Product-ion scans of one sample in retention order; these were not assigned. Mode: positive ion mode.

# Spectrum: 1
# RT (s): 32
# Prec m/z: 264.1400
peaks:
1) {77.904, 55}
2) {78.985, 52}
3) {117.057, 53}
4) {137.892, 51}
5) {184.941, 94}
6) {190.988, 83}
7) {194.984, 86}
8) {200.973, 73}
9) {202.951, 284}
10) {212.935, 734}
11) {218.983, 736}
12) {220.982, 237}
13) {221.983, 132}
14) {222.978, 1000}
15) {230.947, 252}
16) {236.010, 127}
17) {240.906, 130}
18) {240.930, 622}
19) {258.941, 140}
END

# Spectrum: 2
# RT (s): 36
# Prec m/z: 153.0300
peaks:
1) {84.011, 97}
2) {88.990, 106}
3) {102.022, 491}
4) {107.001, 270}
5) {112.006, 120}
6) {120.032, 127}
7) {125.011, 46}
8) {130.016, 1000}
9) {148.027, 154}
10) {153.032, 58}
END

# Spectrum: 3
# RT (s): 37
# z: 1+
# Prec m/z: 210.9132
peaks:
1) {80.948, 234}
2) {82.945, 1000}
3) {90.977, 45}
4) {152.070, 59}
5) {179.081, 48}
6) {193.095, 42}
7) {193.132, 67}
END

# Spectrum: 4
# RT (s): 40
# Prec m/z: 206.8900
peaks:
1) {80.948, 1000}
2) {90.976, 45}
3) {163.086, 40}
4) {189.101, 64}
5) {189.138, 55}
END

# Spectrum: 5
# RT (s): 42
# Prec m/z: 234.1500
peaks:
1) {80.948, 138}
2) {82.945, 25}
3) {146.097, 5}
4) {174.128, 6}
5) {174.871, 6}
6) {176.106, 8}
7) {188.107, 10}
8) {188.143, 11}
9) {192.845, 13}
10) {193.132, 7}
11) {210.855, 15}
12) {210.952, 19}
13) {216.102, 16}
14) {216.138, 20}
15) {234.148, 1000}
END

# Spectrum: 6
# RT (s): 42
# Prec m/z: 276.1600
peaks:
1) {80.948, 1000}
2) {82.945, 301}
3) {117.990, 36}
4) {229.923, 38}
5) {234.826, 44}
6) {276.159, 692}
END

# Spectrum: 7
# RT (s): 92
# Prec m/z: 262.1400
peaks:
1) {95.049, 9}
2) {125.060, 7}
3) {126.055, 9}
4) {138.055, 7}
5) {142.049, 13}
6) {152.070, 8}
7) {153.054, 8}
8) {156.065, 8}
9) {163.075, 8}
10) {167.070, 9}
11) {181.049, 9}
12) {200.106, 8}
13) {202.106, 14}
14) {209.080, 17}
15) {216.101, 17}
16) {216.137, 16}
17) {227.092, 15}
18) {244.096, 9}
19) {244.115, 9}
20) {244.135, 23}
21) {245.099, 9}
22) {262.143, 1000}
END

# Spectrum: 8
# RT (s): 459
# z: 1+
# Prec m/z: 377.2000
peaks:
1) {85.065, 388}
2) {93.070, 534}
3) {95.086, 507}
4) {107.085, 524}
5) {109.065, 563}
6) {109.101, 470}
7) {119.085, 433}
8) {121.101, 517}
9) {131.086, 427}
10) {133.101, 539}
11) {145.101, 475}
12) {157.101, 394}
13) {159.117, 463}
14) {161.096, 510}
15) {171.117, 550}
16) {173.096, 407}
17) {295.168, 465}
18) {313.179, 713}
19) {331.191, 437}
20) {341.174, 534}
21) {359.185, 1000}
22) {359.221, 510}
END

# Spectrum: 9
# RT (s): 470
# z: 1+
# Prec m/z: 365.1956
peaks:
1) {93.070, 149}
2) {95.085, 149}
3) {105.070, 132}
4) {107.085, 183}
5) {109.065, 135}
6) {109.101, 156}
7) {119.086, 208}
8) {123.080, 129}
9) {133.101, 144}
10) {145.101, 179}
11) {157.101, 139}
12) {159.117, 205}
13) {161.096, 145}
14) {171.116, 164}
15) {287.164, 128}
16) {301.178, 253}
17) {305.173, 265}
18) {329.173, 225}
19) {330.175, 185}
20) {347.182, 307}
21) {348.186, 199}
22) {365.193, 1000}
END

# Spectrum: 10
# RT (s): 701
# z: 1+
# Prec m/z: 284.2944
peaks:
1) {89.060, 112}
2) {116.972, 59}
3) {133.086, 37}
4) {148.113, 31}
5) {239.150, 49}
6) {242.868, 34}
7) {284.294, 1000}
END

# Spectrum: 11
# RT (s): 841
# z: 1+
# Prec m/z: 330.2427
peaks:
1) {76.054, 45}
2) {229.182, 56}
3) {237.907, 173}
4) {330.241, 1000}
END
